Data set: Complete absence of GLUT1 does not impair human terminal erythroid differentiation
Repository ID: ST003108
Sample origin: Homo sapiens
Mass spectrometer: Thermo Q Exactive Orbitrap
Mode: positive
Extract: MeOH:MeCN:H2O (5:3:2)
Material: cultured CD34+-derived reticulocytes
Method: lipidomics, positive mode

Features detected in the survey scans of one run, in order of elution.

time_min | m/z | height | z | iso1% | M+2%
0.76 | 172.1332 | 7.7e4 | - | - | -
0.76 | 417.2247 | 6.4e4 | - | - | -
0.76 | 433.1986 | 5.4e4 | - | - | -
0.76 | 280.9547 | 5.3e4 | - | - | -
0.76 | 128.1072 | 4.6e4 | - | - | -
0.76 | 703.2135 | 4.1e4 | - | - | -
0.76 | 319.2265 | 3.7e4 | - | - | -
0.76 | 984.2324 | 3.1e4 | 1 | 89 | 88
0.76 | 426.9860 | 2.3e4 | - | - | -
0.76 | 477.2024 | 2.3e4 | - | - | -
0.76 | 282.9493 | 2.3e4 | - | - | -
0.76 | 288.9921 | 2.2e4 | - | - | -
0.76 | 1179.2090 | 2.2e4 | - | - | -
0.76 | 442.9612 | 2.1e4 | - | - | -
0.76 | 184.0455 | 2.1e4 | - | - | -
0.76 | 289.1413 | 2.1e4 | - | - | -
0.76 | 288.2465 | 2.0e4 | - | - | -
0.76 | 284.2947 | 2.0e4 | - | - | -
0.76 | 312.9020 | 1.9e4 | - | - | -
0.76 | 185.1285 | 1.8e4 | - | - | -
0.78 | 357.2785 | 1.5e5 | - | - | -
0.78 | 272.2582 | 1.3e5 | - | - | -
0.78 | 527.3688 | 7.4e4 | - | - | -
0.78 | 342.3730 | 4.2e4 | - | - | -
0.78 | 180.9784 | 3.5e4 | - | - | -
0.78 | 241.0495 | 2.8e4 | - | - | -
0.78 | 216.9810 | 2.0e4 | - | - | -
0.78 | 188.1281 | 1.5e4 | - | - | -
0.81 | 158.0126 | 4.8e4 | - | - | -
0.81 | 200.0230 | 3.9e4 | - | - | -
0.81 | 227.1061 | 2.8e4 | - | - | -
0.81 | 202.1438 | 2.2e4 | - | - | -
0.81 | 174.1126 | 2.0e4 | - | - | -
0.83 | 142.0350 | 4.2e4 | - | - | -
0.83 | 167.0485 | 4.0e4 | - | - | -
0.83 | 223.0969 | 2.7e4 | - | - | -
0.89 | 467.3956 | 8.1e4 | - | - | -
0.89 | 1118.2424 | 3.4e4 | 1 | 72 | -
0.91 | 420.3319 | 1.7e5 | 1 | 25 | -
0.91 | 318.3004 | 1.4e5 | - | - | -
0.91 | 441.2613 | 8.4e4 | - | - | -
0.91 | 464.3584 | 5.2e4 | - | - | -
0.91 | 1177.2107 | 3.2e4 | 1 | 93 | -
0.94 | 397.2352 | 1.5e5 | 1 | 23 | -
0.94 | 376.3058 | 1.4e5 | 1 | 26 | -
0.94 | 417.3322 | 8.8e4 | - | - | -
0.94 | 461.3586 | 3.6e4 | - | - | -
0.94 | 353.2088 | 3.3e4 | - | - | -
0.94 | 425.2876 | 3.2e4 | - | - | -
0.94 | 151.0966 | 2.6e4 | - | - | -
0.94 | 135.1169 | 2.4e4 | - | - | -
0.94 | 1022.3051 | 1.6e4 | - | - | -
0.96 | 381.2613 | 7.7e4 | - | - | -
0.96 | 191.1794 | 5.9e4 | - | - | -
0.96 | 271.2267 | 5.2e4 | - | - | -
0.96 | 185.0822 | 4.8e4 | - | - | -
0.96 | 341.2687 | 4.2e4 | - | - | -
0.96 | 199.0390 | 3.2e4 | - | - | -
0.96 | 220.2061 | 1.4e4 | - | - | -
0.98 | 233.0543 | 6.4e4 | - | - | -
0.98 | 224.0627 | 5.0e4 | - | - | -
0.98 | 283.1214 | 4.6e4 | - | - | -
0.98 | 370.2952 | 4.0e4 | - | - | -
0.98 | 225.0599 | 3.9e4 | - | - | -
0.98 | 838.5416 | 3.3e4 | 1 | 57 | -
0.98 | 206.0775 | 2.4e4 | - | - | -
0.98 | 1055.2972 | 1.8e4 | - | - | -
0.98 | 1040.2448 | 1.6e4 | - | - | -
0.98 | 239.1642 | 1.6e4 | - | - | -
0.98 | 311.2945 | 1.5e4 | - | - | -
1.00 | 419.7749 | 4.5e4 | - | - | -
1.00 | 253.2162 | 3.2e4 | - | - | -
1.00 | 293.2093 | 2.9e4 | - | - | -
1.00 | 1176.2101 | 2.7e4 | - | - | -
1.00 | 242.0892 | 1.7e4 | - | - | -
1.00 | 157.0046 | 1.4e4 | - | - | -
1.02 | 225.1083 | 1.8e5 | - | - | -
1.02 | 234.0522 | 1.5e5 | - | - | -
1.02 | 352.2246 | 1.0e5 | - | - | -
1.02 | 270.3155 | 4.9e4 | - | - | -
1.02 | 231.0387 | 4.7e4 | - | - | -
1.02 | 179.0353 | 4.0e4 | - | - | -
1.02 | 244.1030 | 4.0e4 | - | - | -
1.02 | 236.2373 | 3.5e4 | - | - | -
1.02 | 249.0631 | 2.9e4 | - | - | -
1.02 | 183.0616 | 2.9e4 | - | - | -
1.02 | 235.0499 | 2.7e4 | - | - | -
1.02 | 233.0342 | 2.2e4 | - | - | -
1.02 | 197.1286 | 2.0e4 | - | - | -
1.02 | 139.0179 | 2.0e4 | - | - | -
1.02 | 232.0366 | 1.9e4 | - | - | -
1.02 | 258.0886 | 1.7e4 | - | - | -
1.02 | 309.2271 | 1.7e4 | - | - | -
1.02 | 257.0040 | 1.4e4 | - | - | -
1.04 | 140.0019 | 1.4e5 | - | - | -
1.04 | 248.0652 | 6.4e4 | - | - | -
1.04 | 222.0550 | 6.0e4 | - | - | -
1.04 | 295.2268 | 4.9e4 | - | - | -
1.04 | 180.1471 | 4.2e4 | - | - | -
1.04 | 221.1173 | 2.5e4 | - | - | -
1.04 | 319.2256 | 1.9e4 | - | - | -
1.04 | 198.0312 | 1.9e4 | - | - | -
1.07 | 279.2319 | 1.1e5 | - | - | -
1.07 | 215.2512 | 6.3e4 | - | - | -
1.07 | 190.0121 | 4.7e4 | - | - | -
1.07 | 278.1795 | 4.3e4 | - | - | -
1.07 | 161.0659 | 3.4e4 | - | - | -
1.07 | 250.0607 | 3.0e4 | - | - | -
1.07 | 265.2162 | 2.3e4 | - | - | -
1.07 | 262.1498 | 1.7e4 | - | - | -
1.07 | 174.0311 | 1.5e4 | - | - | -
1.07 | 197.1174 | 1.5e4 | - | - | -
1.09 | 186.0795 | 7.3e4 | - | - | -
1.09 | 166.0514 | 3.1e4 | - | - | -
1.09 | 229.1436 | 2.1e4 | - | - | -
1.09 | 235.2057 | 1.8e4 | - | - | -
1.09 | 143.9810 | 1.7e4 | - | - | -
1.11 | 297.0825 | 1.6e5 | - | - | -
1.11 | 244.2635 | 7.1e4 | - | - | -
1.11 | 176.9831 | 6.4e4 | - | - | -
1.11 | 225.0429 | 5.7e4 | - | - | -
1.11 | 341.1086 | 5.6e4 | - | - | -
1.11 | 299.0617 | 5.2e4 | - | - | -
1.11 | 224.0627 | 5.2e4 | - | - | -
1.11 | 175.9853 | 4.5e4 | - | - | -
1.11 | 153.1023 | 3.8e4 | - | - | -
1.11 | 696.4444 | 3.1e4 | - | - | -
1.11 | 192.0074 | 2.0e4 | - | - | -
1.13 | 277.2162 | 6.1e4 | - | - | -
1.13 | 159.9701 | 2.6e4 | - | - | -
1.13 | 226.1092 | 2.1e4 | - | - | -
1.13 | 209.1280 | 2.1e4 | - | - | -
1.13 | 283.2268 | 1.7e4 | - | - | -
1.13 | 463.1306 | 1.7e4 | - | - | -
1.13 | 145.0972 | 1.5e4 | - | - | -
1.13 | 167.1180 | 1.5e4 | - | - | -
1.15 | 288.2536 | 9.4e4 | - | - | -
1.15 | 199.1331 | 2.0e4 | - | - | -
1.15 | 268.1039 | 1.7e4 | - | - | -
1.15 | 248.2373 | 1.5e4 | - | - | -
1.15 | 172.0968 | 1.4e4 | - | - | -
1.17 | 241.0859 | 1.7e5 | - | - | -
1.17 | 241.0256 | 5.8e4 | - | - | -
1.17 | 246.1373 | 3.9e4 | - | - | -
1.17 | 461.2888 | 3.8e4 | - | - | -
1.17 | 176.1394 | 3.6e4 | - | - | -
1.17 | 240.0277 | 2.5e4 | - | - | -
1.17 | 263.2367 | 2.4e4 | - | - | -
1.17 | 226.1801 | 1.8e4 | - | - | -
1.17 | 186.1126 | 1.6e4 | - | - | -
1.17 | 210.1489 | 1.6e4 | - | - | -
1.17 | 987.2348 | 1.5e4 | - | - | -
1.20 | 377.1967 | 1.7e5 | - | - | -
1.20 | 297.2418 | 1.1e5 | - | - | -
1.20 | 399.1785 | 6.4e4 | - | - | -
1.20 | 169.1336 | 4.2e4 | - | - | -
1.22 | 254.2478 | 1.7e5 | - | - | -
1.22 | 262.2530 | 1.4e5 | 1 | 20 | -
1.22 | 616.4629 | 1.1e5 | - | - | -
1.22 | 499.2457 | 2.5e4 | - | - | -
1.22 | 311.2581 | 2.0e4 | - | - | -
1.22 | 269.2336 | 2.0e4 | - | - | -
1.24 | 539.2765 | 1.8e5 | - | - | -
1.24 | 583.3954 | 1.4e5 | 1 | 31 | -
1.24 | 572.4367 | 1.3e5 | - | - | -
1.24 | 221.1537 | 7.3e4 | - | - | -
1.24 | 335.1253 | 6.9e4 | - | - | -
1.24 | 351.0993 | 6.3e4 | - | - | -
1.24 | 272.2584 | 6.1e4 | - | - | -
1.24 | 400.2222 | 5.4e4 | - | - | -
1.24 | 183.0099 | 5.4e4 | - | - | -
1.24 | 360.2296 | 4.9e4 | - | - | -
1.24 | 462.2916 | 4.1e4 | - | - | -
1.24 | 314.1467 | 2.6e4 | - | - | -
1.24 | 260.0568 | 2.2e4 | - | - | -
1.26 | 528.4108 | 1.9e5 | - | - | -
1.26 | 469.2928 | 1.4e5 | - | - | -
1.26 | 366.2404 | 8.7e4 | - | - | -
1.26 | 633.1745 | 5.2e4 | - | - | -
1.26 | 199.0755 | 2.5e4 | - | - | -
1.26 | 250.2527 | 1.9e4 | - | - | -
1.28 | 484.3846 | 1.9e5 | - | - | -
1.28 | 205.0860 | 1.6e5 | - | - | -
1.28 | 317.1151 | 1.5e5 | - | - | -
1.28 | 163.1482 | 4.5e4 | - | - | -
1.28 | 218.0701 | 3.0e4 | - | - | -
1.28 | 325.2738 | 2.9e4 | - | - | -
1.28 | 202.9942 | 2.8e4 | - | - | -
1.28 | 237.2214 | 2.3e4 | - | - | -
1.30 | 440.3584 | 2.0e5 | - | - | -
1.30 | 267.1720 | 1.2e5 | - | - | -
1.30 | 360.3109 | 8.0e4 | - | - | -
1.30 | 290.2689 | 6.4e4 | - | - | -
1.30 | 281.2476 | 5.3e4 | - | - | -
1.30 | 265.1435 | 3.8e4 | - | - | -
1.30 | 200.0041 | 3.1e4 | - | - | -
1.30 | 245.1410 | 3.0e4 | - | - | -
1.30 | 218.0097 | 2.1e4 | - | - | -
1.30 | 152.1071 | 1.6e4 | - | - | -
1.33 | 396.3322 | 2.0e5 | - | - | -
